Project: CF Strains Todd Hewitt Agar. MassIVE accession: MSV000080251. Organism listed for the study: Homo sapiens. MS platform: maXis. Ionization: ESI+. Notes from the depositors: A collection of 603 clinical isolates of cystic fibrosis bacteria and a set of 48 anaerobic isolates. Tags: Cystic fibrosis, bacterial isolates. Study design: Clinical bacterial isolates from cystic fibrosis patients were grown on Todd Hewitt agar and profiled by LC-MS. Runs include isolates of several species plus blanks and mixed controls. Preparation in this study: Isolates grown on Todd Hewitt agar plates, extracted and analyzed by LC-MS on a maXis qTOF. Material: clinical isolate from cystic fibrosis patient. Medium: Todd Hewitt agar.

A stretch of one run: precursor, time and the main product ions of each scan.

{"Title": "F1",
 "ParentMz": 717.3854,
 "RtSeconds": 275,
 "peaks": {"245.1141": 999, "583.3259": 599, "344.1802": 470, "508.2775": 339, "409.2054": 315, "607.3436": 271, "229.1485": 266, "608.3417": 240, "244.1290": 186, "246.1134": 177, "480.2780": 175, "342.1805": 174, "227.0996": 169, "440.2613": 167, "310.1357": 162, "507.2675": 157, "381.2171": 152, "496.3236": 144, "397.2467": 143, "410.2122": 143, "508.3785": 141, "509.2808": 136, "212.1028": 133, "455.2601": 133, "456.2631": 130, "186.1299": 128, "382.2165": 128, "579.3362": 128}}

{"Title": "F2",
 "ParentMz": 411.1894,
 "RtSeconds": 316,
 "peaks": {"191.0218": 999, "149.0118": 503, "131.0032": 487, "209.0327": 193, "98.9761": 134, "154.1596": 130, "158.0791": 124, "205.0523": 120, "259.0767": 120, "257.0871": 113, "200.1656": 110, "343.0764": 110, "291.1251": 104, "128.0221": 101, "301.1412": 101, "110.0732": 99, "119.0810": 99, "275.9726": 99, "227.0147": 97, "372.1830": 97, "82.9803": 96, "112.9956": 96, "227.0956": 96, "297.0261": 96, "188.0526": 94, "202.1025": 94, "203.0956": 94, "185.0415": 92}}

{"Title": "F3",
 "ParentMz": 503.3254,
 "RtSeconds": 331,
 "peaks": {"244.1691": 999, "260.1643": 525, "245.1740": 144, "262.1685": 54, "246.1759": 53, "242.1513": 53, "261.1715": 49, "176.8724": 38, "410.0957": 35, "268.0157": 35, "127.0074": 34, "88.9120": 34, "352.9331": 30, "247.9548": 29, "263.1678": 29, "374.9609": 29, "253.0360": 28, "158.0542": 27, "160.9437": 27, "363.1682": 27, "247.1353": 27, "405.0150": 27, "162.0608": 26, "169.9253": 25, "219.1997": 25, "243.1528": 25, "355.2636": 25, "389.1585": 25}}

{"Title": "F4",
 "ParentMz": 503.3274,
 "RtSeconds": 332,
 "peaks": {"244.1697": 999, "260.1654": 804, "261.1675": 231, "245.1729": 101, "159.0680": 85, "113.0570": 72, "260.1179": 66, "408.9174": 63, "194.9908": 60, "260.2141": 59, "86.9621": 53, "167.0278": 53, "167.0664": 53, "336.9441": 53, "346.1581": 53, "173.0808": 52, "417.1591": 51, "339.2177": 48, "348.1768": 48, "220.9606": 47, "338.9797": 47, "373.0966": 47, "177.7912": 46, "401.8809": 46, "325.1891": 46, "263.2404": 45, "296.9304": 45, "72.9249": 43}}

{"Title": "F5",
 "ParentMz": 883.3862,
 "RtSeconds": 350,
 "peaks": {"453.1893": 999, "454.1937": 503, "627.0037": 161, "293.0892": 159, "375.9975": 144, "455.1968": 144, "454.2854": 140, "711.0122": 138, "573.2151": 125, "487.3824": 121, "377.1548": 110, "540.3043": 108, "632.1613": 108, "591.2455": 104, "723.0510": 104, "134.9999": 102, "685.9659": 102, "379.0411": 100, "457.9919": 100, "770.7789": 100, "500.9933": 95, "654.7973": 95, "658.9293": 95, "650.0192": 93, "835.0262": 93, "453.2606": 89, "632.0563": 89, "783.3470": 89}}

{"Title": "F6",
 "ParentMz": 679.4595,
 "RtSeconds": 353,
 "peaks": {"679.4576": 999, "166.9736": 108, "301.7173": 100, "472.9199": 97, "293.2145": 91, "257.2653": 90, "367.1412": 90, "460.9738": 90, "633.4401": 90, "660.4903": 88, "409.9423": 87, "197.1305": 85, "618.8555": 83, "251.0600": 81, "452.9423": 80, "578.5139": 77, "367.9644": 75, "413.0231": 75, "455.1747": 75, "286.0525": 74, "419.2372": 74, "454.2040": 74, "258.1174": 71, "265.2693": 71, "409.0412": 71, "470.9118": 71, "271.0179": 70, "169.0194": 68}}

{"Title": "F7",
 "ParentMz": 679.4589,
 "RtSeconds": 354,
 "peaks": {"679.4596": 999, "453.1920": 170, "175.1317": 166, "374.9067": 133, "590.9834": 127, "223.0513": 123, "299.0265": 120, "383.2007": 118, "308.0345": 114, "280.9948": 110, "380.8849": 108, "454.1659": 106, "202.1192": 102, "170.1015": 100, "276.0582": 100, "417.2112": 100, "420.9593": 96, "440.9398": 96, "447.2068": 96, "132.9861": 93, "390.0528": 93, "409.7613": 89, "444.9689": 89, "500.8322": 89, "149.0124": 87, "475.9943": 87, "447.3708": 85, "322.2096": 83}}

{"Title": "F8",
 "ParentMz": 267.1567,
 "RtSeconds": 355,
 "peaks": {"172.0768": 999, "159.0679": 464, "184.0779": 308, "130.0658": 233, "160.0732": 178, "210.0901": 169, "183.0656": 125, "86.9731": 93, "81.0736": 85, "185.0876": 85, "209.0838": 84, "197.0791": 83, "172.1011": 82, "192.1142": 78, "238.1246": 75, "158.0539": 73, "228.1421": 73, "98.9759": 71, "182.9381": 71, "198.0845": 71, "177.0083": 69, "92.0565": 68, "196.0730": 65, "120.0438": 63, "130.0339": 63, "211.0983": 62, "199.1065": 58, "116.0482": 57}}

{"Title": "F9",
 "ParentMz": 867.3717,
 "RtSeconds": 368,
 "peaks": {"453.1671": 999, "454.1680": 335, "455.1675": 233, "437.1998": 148, "454.2477": 85, "453.2896": 61, "643.1337": 51, "239.0859": 48, "438.1991": 40, "410.4297": 38, "294.1857": 36, "453.1034": 36, "684.9397": 36, "736.0655": 36, "644.0061": 35, "738.1704": 35, "632.1454": 33, "672.9691": 33, "151.0042": 32, "332.1370": 32, "257.1922": 32, "795.1756": 32, "457.5149": 31, "741.0141": 31, "552.0388": 30, "560.3228": 30, "374.3221": 29, "456.1707": 29}}

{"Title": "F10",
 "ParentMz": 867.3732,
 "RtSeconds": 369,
 "peaks": {"453.1670": 999, "454.1698": 308, "455.1670": 170, "453.2231": 104, "437.1926": 99, "719.0360": 82, "652.9056": 79, "575.2056": 71, "537.1108": 66, "457.1749": 64, "450.8552": 61, "453.0951": 59, "672.9280": 59, "297.1151": 55, "447.3291": 54, "740.9818": 54, "630.6819": 53, "228.0162": 52, "265.2663": 52, "328.2646": 52, "197.0781": 50, "428.0083": 50, "451.9322": 50, "601.0494": 50, "328.2898": 49, "456.1746": 49, "191.0605": 48, "223.0515": 48}}

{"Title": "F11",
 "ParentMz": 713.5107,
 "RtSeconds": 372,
 "peaks": {"299.3063": 999, "282.2799": 307, "300.3076": 239, "283.2844": 147, "234.2054": 110, "621.8519": 107, "496.9742": 103, "282.3197": 100, "534.2263": 97, "175.1319": 94, "538.3188": 94, "241.9378": 92, "233.1752": 88, "379.3429": 88, "147.1138": 87, "151.0043": 84, "233.2360": 84, "117.0912": 82, "212.9640": 79, "420.8701": 79, "651.3880": 79, "321.1863": 78, "537.9130": 78, "212.1033": 75, "517.1575": 75, "330.1367": 73, "436.8798": 73, "711.5081": 72}}

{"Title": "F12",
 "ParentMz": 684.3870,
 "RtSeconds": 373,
 "peaks": {"270.1853": 999, "272.2014": 650, "271.1874": 275, "273.2037": 127, "413.2638": 86, "437.2211": 86, "396.8716": 84, "234.0749": 83, "144.1249": 78, "269.2445": 77, "197.0422": 76, "313.2805": 73, "144.0772": 71, "425.2702": 70, "172.0807": 69, "272.0079": 66, "395.2219": 66, "270.2501": 64, "337.0612": 64, "437.1879": 64, "357.1552": 63, "413.2020": 62, "414.1886": 62, "244.1354": 59, "408.3109": 59, "241.2120": 58, "414.2291": 58, "431.0908": 58}}

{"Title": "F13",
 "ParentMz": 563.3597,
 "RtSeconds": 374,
 "peaks": {"294.1834": 999, "292.1680": 443, "293.1709": 248, "295.1847": 199, "310.1792": 48, "291.1905": 41, "313.1956": 30, "441.0948": 29, "135.1268": 28, "335.2092": 28, "295.7221": 27, "116.9495": 26, "171.1455": 26, "561.2599": 26, "162.0528": 25, "187.0616": 25, "294.8306": 25, "502.8812": 25, "112.9660": 24, "270.1778": 24, "293.2111": 24, "383.0260": 24, "126.0481": 23, "166.9070": 23, "180.1767": 23, "229.1490": 23, "411.4858": 23, "272.1944": 23}}

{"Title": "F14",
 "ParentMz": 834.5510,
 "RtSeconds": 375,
 "peaks": {"294.1831": 999, "292.1674": 378, "295.1855": 226, "293.1708": 82, "312.1946": 65, "565.3709": 60, "563.3634": 42, "564.3646": 35, "310.1794": 34, "566.3790": 29, "433.7568": 26}}

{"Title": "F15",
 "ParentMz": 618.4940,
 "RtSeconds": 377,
 "peaks": {"347.3023": 999, "294.1836": 334, "292.1675": 275, "348.3050": 223, "325.3306": 168, "349.3080": 166, "347.1453": 149, "295.1866": 141, "66.9477": 121, "84.0794": 111, "308.3169": 109, "334.2011": 109, "345.2160": 104, "259.0794": 102, "308.0237": 101, "382.0765": 101, "293.1768": 99, "487.2054": 97, "454.6867": 96, "421.3994": 94, "185.1710": 92, "270.1838": 91, "272.1971": 91, "101.1035": 89, "153.0161": 89, "321.2390": 89, "353.9602": 89, "446.5340": 89}}

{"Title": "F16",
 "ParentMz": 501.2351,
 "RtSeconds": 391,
 "peaks": {"335.1534": 999, "409.1899": 766, "353.1659": 513, "317.1427": 326, "354.1691": 240, "410.1917": 200, "318.1428": 196, "411.1899": 157, "339.1628": 114, "285.1191": 113, "395.1070": 110, "242.1266": 107, "178.1731": 102, "123.0532": 99, "274.0015": 93, "176.1569": 92, "260.0890": 92, "183.0245": 89, "321.1331": 86, "333.2288": 85, "324.2148": 83, "338.1484": 79, "131.0017": 76, "336.1506": 76, "275.1215": 74, "301.1833": 73, "253.7989": 70, "273.2945": 68}}

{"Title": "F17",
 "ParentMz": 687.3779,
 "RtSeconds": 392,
 "peaks": {"409.1891": 999, "317.1351": 310, "335.1506": 244, "410.1934": 227, "354.1622": 126, "353.1667": 114, "458.1536": 103, "336.1555": 99, "373.1850": 91, "460.1343": 91, "405.0954": 88, "579.0363": 85, "385.2316": 84, "444.2111": 84, "102.0653": 82, "433.1609": 75, "617.1864": 75, "335.1913": 74, "408.2102": 74, "596.2202": 73, "524.2388": 71, "411.2515": 68, "665.2362": 68, "266.8392": 67, "408.9938": 66, "437.1876": 64, "239.2369": 63, "571.1703": 63}}

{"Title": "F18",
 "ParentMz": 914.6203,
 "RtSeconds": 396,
 "peaks": {"320.1972": 999, "321.2022": 534, "411.1231": 208, "617.4047": 193, "618.4214": 188, "871.0273": 188, "771.2422": 185, "319.2903": 182, "395.2570": 182, "760.2567": 179, "500.5927": 176, "559.0347": 176, "718.5995": 173, "643.3107": 170, "167.0226": 165, "338.2004": 153, "576.5083": 150, "461.2025": 147, "831.0611": 147, "615.3010": 144, "212.1438": 141, "530.3463": 139, "731.4191": 139, "428.2183": 136, "466.2822": 136, "613.1529": 133, "743.3977": 133, "770.1826": 133}}

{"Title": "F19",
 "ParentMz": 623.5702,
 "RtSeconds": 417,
 "peaks": {"327.3354": 999, "310.3084": 474, "328.3424": 375, "622.0194": 168, "325.3260": 164, "312.2331": 138, "621.4003": 120, "351.1463": 110, "176.1196": 104, "515.1291": 98, "398.9763": 95, "197.1255": 94, "311.3119": 94, "248.9730": 92, "311.9582": 91, "266.0697": 89, "312.3129": 88, "414.0983": 88, "621.3507": 88, "312.6643": 86, "178.9432": 85, "251.2019": 85, "217.7510": 82, "288.2692": 82, "295.1445": 82, "309.3024": 82, "271.2537": 79, "331.9666": 79}}

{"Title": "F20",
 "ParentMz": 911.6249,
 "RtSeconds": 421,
 "peaks": {"911.6274": 999, "233.1659": 282, "907.6743": 270, "625.0778": 199, "577.5153": 191, "747.7014": 182, "576.9374": 176, "250.2042": 171, "695.6938": 171, "487.2237": 162, "742.3837": 159, "313.2693": 157, "229.1191": 145, "623.7763": 145, "512.7722": 142, "319.2224": 140, "522.9007": 140, "817.0847": 137, "659.6684": 134, "815.0120": 131, "561.2407": 128, "597.1225": 128, "749.2786": 128, "752.9398": 128, "815.5228": 128, "175.1370": 125, "385.2973": 122, "517.3831": 122}}

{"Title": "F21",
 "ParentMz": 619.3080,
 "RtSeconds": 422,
 "peaks": {"619.3069": 999, "322.2115": 514, "320.1971": 311, "319.2248": 192, "499.3546": 176, "323.2209": 152, "318.9597": 129, "304.8956": 114, "320.2397": 114, "163.0767": 109, "306.0700": 109, "569.2896": 106, "177.0628": 99, "131.0288": 98, "549.0349": 98, "210.0467": 96, "119.8480": 94, "283.1049": 94, "342.2261": 94, "599.1353": 94, "139.0744": 91, "326.9008": 91, "495.9949": 91, "311.2845": 89, "571.1694": 89, "281.8787": 88, "417.8979": 88, "540.0142": 88}}

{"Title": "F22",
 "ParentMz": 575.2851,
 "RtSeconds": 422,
 "peaks": {"575.2814": 999, "455.3353": 343, "301.2722": 241, "481.2247": 207, "511.2248": 153, "348.2282": 151, "405.2509": 151, "327.3359": 145, "319.2296": 142, "316.1540": 138, "124.0850": 136, "130.9992": 134, "439.2635": 132, "166.9736": 128, "214.1956": 126, "322.2165": 121, "334.0308": 121, "436.0363": 121, "548.7415": 119, "169.0428": 117, "320.2032": 117, "298.2296": 115, "89.0582": 113, "332.9743": 113, "284.2031": 111, "355.2335": 109, "456.3404": 109, "133.0641": 107}}

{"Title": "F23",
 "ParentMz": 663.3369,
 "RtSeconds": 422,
 "peaks": {"663.3354": 999, "300.2291": 320, "661.4536": 317, "363.3382": 247, "298.2237": 187, "301.2894": 133, "118.0851": 126, "367.3724": 126, "109.0971": 110, "413.9814": 108, "543.3971": 108, "133.0664": 106, "621.3904": 106, "81.0718": 104, "359.7061": 104, "84.0777": 103, "232.0653": 101, "364.2998": 99, "129.1175": 97, "257.2431": 97, "619.3950": 97, "239.2410": 95, "297.2143": 95, "322.2165": 95, "490.1725": 95, "563.3997": 95, "335.2199": 92, "358.3990": 92}}

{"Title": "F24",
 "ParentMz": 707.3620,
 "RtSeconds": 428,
 "peaks": {"707.3641": 999, "459.0474": 97, "668.2594": 93, "550.9050": 92, "366.1408": 85, "367.3781": 83, "354.0173": 81, "272.1618": 79, "625.3768": 79, "185.0173": 78, "406.2685": 78, "562.3015": 78, "449.4089": 77, "455.0016": 77, "341.3482": 75, "584.1515": 75, "605.4121": 75, "627.4714": 71, "607.4372": 70, "246.0273": 68, "261.2026": 68, "429.1404": 68, "177.1106": 65, "313.3787": 64, "315.1584": 64, "503.0465": 64, "476.1642": 63, "522.4514": 63}}

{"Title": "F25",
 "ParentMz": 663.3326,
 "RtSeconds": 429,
 "peaks": {"663.3350": 999, "365.1337": 387, "366.1363": 237, "164.9863": 197, "343.2256": 195, "355.2223": 182, "184.0719": 172, "160.0446": 170, "146.0883": 167, "362.9862": 162, "221.0815": 160, "137.1330": 155, "541.3253": 155, "477.1620": 152, "135.1129": 150, "367.3679": 150, "488.8531": 147, "298.2228": 145, "300.2345": 142, "519.1917": 142, "167.1459": 140, "323.2665": 140, "337.2138": 140, "385.1218": 140, "661.4477": 140, "325.1851": 130, "169.1746": 127, "489.2179": 127}}

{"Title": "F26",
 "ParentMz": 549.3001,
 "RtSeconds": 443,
 "peaks": {"379.1697": 999, "380.1749": 415, "233.1119": 287, "549.2928": 280, "381.1718": 206, "291.2235": 195, "378.9905": 159, "95.0909": 148, "121.0655": 145, "455.1752": 141, "217.1268": 135, "268.1655": 132, "252.1324": 130, "245.9804": 122, "104.9909": 113, "215.0957": 111, "330.1836": 111, "149.0199": 109, "201.1032": 109, "263.0402": 104, "379.2692": 102, "547.3270": 102, "547.3735": 102, "385.3834": 100, "189.0681": 98, "233.1610": 98, "192.9916": 96, "372.1792": 91}}

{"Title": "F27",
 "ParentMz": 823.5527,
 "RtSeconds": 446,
 "peaks": {"527.3200": 999, "528.3235": 328, "455.2991": 122, "381.2590": 88, "529.3198": 75, "118.0896": 63, "233.1025": 61, "221.9724": 57, "561.2915": 56, "275.0984": 54, "456.3050": 53, "242.2875": 51, "379.1727": 50, "446.8294": 50, "507.4301": 49, "547.1880": 49, "159.0906": 46, "187.1407": 46, "623.2191": 45, "485.6942": 45, "319.2229": 44, "339.2909": 44, "321.9958": 41, "453.1887": 41, "532.3260": 41, "607.2604": 41, "523.4789": 39, "677.4796": 39}}

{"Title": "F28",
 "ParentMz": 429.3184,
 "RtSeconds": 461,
 "peaks": {"429.3184": 999, "324.3302": 174, "149.1191": 147, "267.1600": 130, "321.0146": 125, "142.9408": 117, "279.8327": 117, "135.0803": 113, "187.1184": 113, "427.8019": 113, "102.0891": 110, "227.0981": 110, "328.2928": 108, "246.9849": 106, "144.9298": 102, "161.1276": 102, "135.1219": 98, "84.0794": 96, "278.7928": 96, "130.0860": 94, "325.2707": 94, "374.2253": 94, "226.1046": 91, "427.2306": 91, "190.0133": 87, "301.1130": 87, "304.9334": 85, "269.1457": 81}}

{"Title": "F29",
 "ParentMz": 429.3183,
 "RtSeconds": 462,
 "peaks": {"429.3182": 999, "357.2444": 146, "188.1697": 144, "325.3200": 116, "84.0819": 114, "112.0739": 112, "284.1996": 110, "206.9752": 104, "427.4323": 104, "247.0226": 102, "108.0903": 100, "129.0971": 99, "223.9756": 99, "260.9645": 99, "427.1981": 99, "327.1703": 97, "353.1868": 97, "142.9391": 91, "225.1672": 91, "115.0567": 89, "347.2494": 89, "299.2706": 87, "219.0759": 85, "284.0923": 85, "369.2316": 85, "166.0373": 82, "309.1345": 82, "296.8065": 76}}

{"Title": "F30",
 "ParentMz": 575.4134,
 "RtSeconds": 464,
 "peaks": {"575.4125": 999, "134.9998": 203, "187.1052": 171, "169.0170": 139, "301.0447": 137, "315.2430": 135, "518.2763": 135, "367.2979": 127, "473.1929": 127, "149.0053": 120, "475.9082": 120, "295.1721": 118, "314.1991": 118, "342.0904": 116, "506.1856": 116, "190.9260": 114, "233.1176": 114, "250.7644": 110, "157.0859": 103, "251.0909": 103, "256.8736": 101, "369.9926": 97, "392.0857": 95, "397.2711": 95, "296.0368": 93, "461.0385": 93, "491.3399": 93, "515.2595": 93}}

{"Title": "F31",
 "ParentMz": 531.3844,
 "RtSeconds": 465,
 "peaks": {"531.3884": 999, "145.9562": 125, "262.1430": 107, "312.0952": 106, "180.1579": 104, "270.1875": 102, "415.2039": 102, "129.1017": 94, "307.0237": 93, "327.1130": 93, "293.1739": 91, "529.3438": 88, "153.1369": 86, "174.8793": 84, "248.1332": 83, "294.2812": 83, "337.2613": 83, "374.8492": 81, "174.0942": 80, "481.9899": 80, "216.1494": 73, "295.2061": 73, "501.6648": 73, "199.1346": 71, "355.1736": 71, "521.7695": 71, "314.3749": 70, "375.0224": 70}}

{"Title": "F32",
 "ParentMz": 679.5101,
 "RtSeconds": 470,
 "peaks": {"351.2505": 999, "352.2539": 569, "175.0317": 167, "242.2943": 164, "555.0693": 130, "252.7955": 117, "677.5353": 114, "583.3293": 109, "277.9275": 106, "436.1192": 101, "152.8516": 99, "299.7007": 99, "132.1027": 97, "177.0125": 97, "351.0895": 96, "399.1748": 96, "174.0101": 91, "257.0582": 91, "367.2175": 91, "532.9904": 91, "349.3248": 89, "351.3003": 89, "580.9551": 89, "104.0550": 88, "330.2447": 88, "353.2554": 88, "550.2371": 86, "576.3357": 84}}

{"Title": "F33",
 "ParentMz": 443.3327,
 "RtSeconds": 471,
 "peaks": {"443.3344": 999, "137.0956": 117, "194.1280": 107, "151.0528": 101, "184.1688": 101, "282.7735": 101, "437.7727": 98, "283.2637": 97, "322.8302": 97, "328.8767": 88, "270.1872": 85, "310.2048": 85, "251.1702": 83, "181.1249": 82, "330.2119": 82, "307.1139": 81, "226.1406": 73, "327.2888": 73, "328.2647": 72, "302.9649": 70, "385.2267": 70, "441.1566": 70, "165.0933": 69, "264.1242": 67, "333.9359": 67, "340.0521": 67, "139.0930": 66, "253.1779": 66}}

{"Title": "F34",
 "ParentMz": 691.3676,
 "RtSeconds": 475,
 "peaks": {"691.3644": 999, "551.4955": 284, "123.1125": 197, "462.8238": 179, "272.0400": 163, "549.4831": 163, "379.2262": 154, "384.1859": 149, "425.2116": 149, "97.1040": 142, "310.9582": 140, "109.0991": 135, "493.9778": 133, "199.1710": 131, "228.1241": 131, "107.0964": 126, "198.2518": 126, "323.7991": 126, "632.5399": 126, "672.3912": 126, "428.1889": 124, "392.3184": 121, "577.5259": 121, "147.1160": 117, "259.1756": 117, "369.1476": 117, "478.8176": 117, "176.0656": 115}}

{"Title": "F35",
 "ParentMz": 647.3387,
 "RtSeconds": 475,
 "peaks": {"647.3422": 999, "425.2159": 280, "341.3439": 167, "118.1110": 160, "644.5204": 158, "322.0522": 153, "527.3967": 151, "135.0065": 146, "351.1499": 141, "421.1877": 141, "194.0284": 134, "321.0327": 124, "347.1938": 124, "322.2734": 120, "573.1473": 117, "242.2860": 112, "351.2468": 110, "297.1559": 108, "293.8446": 105, "599.4124": 105, "273.0048": 103, "419.2805": 103, "528.3833": 103, "503.8039": 100, "645.5049": 100, "521.3560": 98, "585.0157": 98, "642.6191": 98}}

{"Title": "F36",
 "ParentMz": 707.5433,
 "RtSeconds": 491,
 "peaks": {"365.2677": 999, "366.2699": 293, "368.2623": 168, "365.1267": 149, "138.1359": 122, "369.0142": 115, "577.5154": 115, "376.2515": 113, "323.1271": 111, "536.2956": 110, "376.0548": 104, "231.1155": 101, "365.6765": 101, "393.1845": 101, "697.4621": 101, "605.2382": 99, "136.0666": 97, "537.6223": 97, "705.4280": 97, "523.9696": 95, "324.3791": 92, "367.2741": 92, "569.4083": 92, "121.1092": 90, "371.0409": 90, "388.2139": 90, "535.2097": 90, "187.9926": 88}}

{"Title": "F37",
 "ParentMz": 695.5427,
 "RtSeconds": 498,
 "peaks": {"365.2654": 999, "353.2659": 285, "366.2691": 272, "365.3198": 80, "369.2685": 69, "367.3014": 61, "334.1361": 51, "357.2671": 51, "365.3686": 50, "319.9829": 49, "321.2359": 49, "348.7069": 49, "367.2599": 46, "462.2639": 46, "305.2428": 43, "357.1506": 43, "361.2385": 43, "551.3849": 43, "411.1871": 42, "109.1022": 40, "131.0902": 40, "332.1912": 39, "366.1403": 39, "679.1819": 39, "292.0856": 38, "384.2951": 38, "553.5530": 38, "127.1485": 37}}

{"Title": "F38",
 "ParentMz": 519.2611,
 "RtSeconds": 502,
 "peaks": {"519.2622": 999, "386.7146": 259, "363.1752": 192, "247.1067": 132, "423.3278": 129, "308.1100": 127, "251.0441": 123, "326.2214": 114, "233.1079": 111, "201.0155": 105, "411.7754": 102, "177.1207": 100, "293.2109": 100, "173.0071": 98, "177.0864": 94, "482.4301": 94, "307.1121": 89, "462.3188": 89, "191.0272": 87, "435.3262": 87, "235.0636": 83, "476.3799": 83, "516.3684": 83, "345.2257": 80, "419.2231": 80, "111.0428": 78, "252.0562": 76, "353.2672": 74}}

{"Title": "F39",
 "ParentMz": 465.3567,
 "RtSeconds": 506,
 "peaks": {"465.3517": 999, "353.2346": 188, "353.2846": 137, "463.3679": 115, "237.7387": 114, "132.1075": 110, "341.0728": 106, "354.2268": 106, "370.8958": 103, "131.0062": 101, "120.9191": 90, "311.2883": 88, "278.2230": 87, "371.1983": 87, "287.1064": 85, "136.0760": 78, "313.2661": 78, "368.3569": 74, "462.4013": 70, "377.2744": 69, "291.1525": 63, "356.2763": 63, "461.2308": 61, "448.1034": 56, "293.2695": 54, "364.9778": 49}}

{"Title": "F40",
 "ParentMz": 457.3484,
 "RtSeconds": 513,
 "peaks": {"457.3532": 999, "295.2344": 210, "279.0950": 154, "207.0780": 149, "281.1212": 145, "202.8036": 142, "136.0757": 140, "120.0786": 133, "170.9970": 133, "211.2178": 133, "245.0331": 127, "355.2256": 127, "182.0732": 124, "367.1410": 124, "264.7610": 122, "122.0801": 113, "349.2301": 102, "209.1255": 99, "450.9093": 99, "236.1076": 93, "84.0848": 90, "184.8952": 86, "188.9994": 86, "352.3651": 86, "200.2046": 84, "352.2830": 79, "400.2874": 75, "324.1280": 61}}

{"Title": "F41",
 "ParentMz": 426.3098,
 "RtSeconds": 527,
 "peaks": {"301.1133": 999, "266.0867": 567, "301.1470": 419, "84.0826": 373, "284.1001": 320, "328.3080": 315, "299.2556": 306, "48.9431": 301, "141.0932": 297, "165.1651": 297, "169.0429": 297, "101.1055": 292, "165.1294": 288, "227.1615": 288, "235.2409": 288, "361.2047": 288, "123.1149": 270, "170.0239": 270, "180.9112": 270, "328.2827": 270, "129.1094": 266, "349.2716": 266, "245.1487": 261, "111.0902": 257, "188.8468": 252, "327.2908": 252, "122.1067": 243, "102.1155": 239}}

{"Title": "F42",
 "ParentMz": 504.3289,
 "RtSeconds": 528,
 "peaks": {"504.3286": 999, "444.3091": 450, "236.1269": 328, "332.1835": 261, "254.1395": 243, "392.2062": 208, "163.1114": 183, "448.2736": 183, "208.1288": 163, "305.1738": 161, "190.1245": 148, "502.3248": 146, "176.1198": 127, "172.1152": 120, "252.1262": 115, "88.8708": 113, "445.3082": 113, "177.0735": 108, "357.2787": 108, "325.2069": 102, "457.3027": 102, "465.3597": 98, "139.0839": 97, "149.0951": 97, "315.9846": 97, "251.1833": 95, "191.1348": 93, "218.1113": 93}}

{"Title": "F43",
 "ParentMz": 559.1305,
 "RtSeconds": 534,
 "peaks": {"559.1295": 999, "373.0972": 201, "357.0620": 170, "207.8770": 156, "224.0697": 147, "439.3258": 143, "431.3539": 139, "197.2510": 135, "392.1994": 135, "372.1213": 131, "516.3208": 129, "120.0765": 127, "393.2979": 127, "306.1847": 118, "381.3778": 116, "538.4288": 116, "286.0155": 114, "311.3018": 112, "129.0836": 110, "177.0891": 110, "152.0686": 108, "298.1403": 108, "370.8951": 108, "557.3795": 108, "164.9274": 106, "175.0343": 106, "223.8923": 104, "556.0579": 104}}

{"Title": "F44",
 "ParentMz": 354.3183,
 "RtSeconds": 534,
 "peaks": {"159.0656": 999, "172.0743": 827, "130.0679": 612, "299.2225": 560, "131.0651": 551, "287.2204": 551, "148.0883": 508, "174.0941": 500, "230.1342": 474, "107.0902": 448, "352.2609": 431, "87.0454": 422, "284.2029": 396, "147.1136": 379, "160.0722": 362, "176.0035": 362, "134.9465": 353, "213.2714": 353, "176.0616": 344, "256.9689": 336, "262.2538": 319, "134.9257": 310, "270.1767": 310, "310.3416": 276, "127.9882": 207}}

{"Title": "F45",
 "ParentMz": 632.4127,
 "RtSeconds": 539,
 "peaks": {"632.4153": 999, "572.3956": 317, "629.4069": 265, "585.4025": 156, "460.2755": 148, "520.2916": 148, "301.2066": 146, "572.3058": 146, "213.1235": 142, "348.2135": 140, "121.0698": 138, "308.1542": 138, "203.1409": 134, "250.1823": 132, "212.0453": 128, "586.0215": 128, "313.0829": 124, "346.1337": 124, "153.0656": 122, "348.1367": 122, "205.0827": 120, "573.9763": 120, "302.2175": 118, "367.2940": 118, "601.2444": 116, "362.1876": 114, "630.3925": 114, "295.2300": 112}}

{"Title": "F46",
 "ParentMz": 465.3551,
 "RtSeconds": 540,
 "peaks": {"465.3537": 999, "353.2265": 176, "176.0248": 149, "254.0457": 145, "91.0579": 139, "109.0994": 137, "232.1684": 134, "185.8970": 128, "168.0646": 121, "184.9874": 115, "191.1047": 114, "198.1149": 110, "218.9408": 110, "335.2455": 108, "463.8340": 106, "356.1972": 103, "391.2475": 103, "123.1170": 101, "425.2121": 101, "459.8097": 101, "463.3489": 101, "107.9684": 95, "259.1662": 93, "349.0486": 93, "462.3923": 93, "237.1105": 92, "215.1073": 90, "230.1585": 90}}

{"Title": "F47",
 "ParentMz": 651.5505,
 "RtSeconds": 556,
 "peaks": {"337.2692": 999, "338.2760": 220, "419.2557": 153, "339.2781": 97, "337.1250": 89, "140.0653": 87, "337.2316": 84, "337.3147": 82, "333.1771": 80, "339.2277": 80, "329.2697": 75, "649.4090": 75, "649.7083": 75, "310.1312": 74, "591.3792": 74, "211.2034": 73, "478.2747": 73, "375.2990": 72, "87.0509": 70, "649.3691": 70, "630.5111": 67, "284.8062": 65, "424.9122": 65, "115.9924": 64, "304.6905": 64, "184.8844": 63, "132.0021": 60, "224.0141": 59}}

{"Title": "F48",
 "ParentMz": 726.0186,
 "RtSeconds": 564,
 "peaks": {"686.4368": 999, "685.4345": 919, "687.4312": 295, "589.5209": 293, "383.1663": 192, "551.4883": 186, "175.1313": 172, "686.5566": 160, "157.1208": 156, "385.2432": 156, "389.2568": 139, "133.0826": 131, "358.7684": 131, "389.7629": 131, "158.1067": 129, "186.1246": 129, "431.0739": 129, "555.3699": 129, "101.0916": 127, "675.6489": 127, "117.0925": 125, "316.2121": 125, "506.3423": 121, "531.9040": 121, "237.1123": 119, "723.4252": 119, "227.2096": 115, "345.2377": 115}}

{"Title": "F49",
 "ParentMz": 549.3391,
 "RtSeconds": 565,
 "peaks": {"549.3381": 999, "437.2176": 938, "185.0818": 873, "491.3338": 656, "439.2312": 569, "434.2535": 408, "438.2159": 352, "183.0659": 334, "134.8543": 317, "225.0785": 300, "167.0752": 291, "191.1842": 282, "120.0483": 278, "265.0560": 269, "256.1509": 265, "139.0742": 261, "177.0894": 261, "377.1955": 261, "166.9532": 256, "207.1413": 248, "299.2263": 243, "547.3318": 239, "185.0497": 230, "327.1024": 230, "376.1900": 230, "403.3485": 226, "489.3168": 226, "155.0569": 217}}

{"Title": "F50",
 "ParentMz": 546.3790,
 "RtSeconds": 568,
 "peaks": {"546.3746": 999, "434.2472": 412, "437.2144": 318, "185.0821": 260, "183.0666": 248, "543.4283": 209, "136.0831": 145, "544.3637": 142, "95.0892": 133, "225.0748": 125, "167.0734": 120, "139.0757": 118, "181.0987": 118, "293.2187": 118, "165.0607": 111, "432.2388": 111, "490.2968": 110, "249.1587": 108, "317.2443": 108, "360.1821": 106, "176.1517": 104, "405.3638": 104, "123.0798": 103, "128.0943": 103, "202.1847": 103, "381.3011": 103, "207.0642": 97, "289.1954": 97}}

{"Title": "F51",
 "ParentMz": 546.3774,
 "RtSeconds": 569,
 "peaks": {"546.3799": 999, "434.2611": 259, "544.3594": 234, "543.4207": 151, "544.4184": 142, "435.2693": 136, "183.0611": 130, "60.0884": 110, "179.0818": 109, "341.2417": 109, "157.1209": 101, "191.0854": 100, "47.8973": 97, "209.0857": 94, "122.8680": 92, "432.2375": 92, "445.3136": 92, "139.0779": 91, "237.1628": 91, "119.0464": 89, "207.1615": 89, "535.3436": 89, "529.3809": 86, "489.3257": 85, "147.0463": 83, "201.0764": 83, "237.1108": 83, "315.1761": 83}}
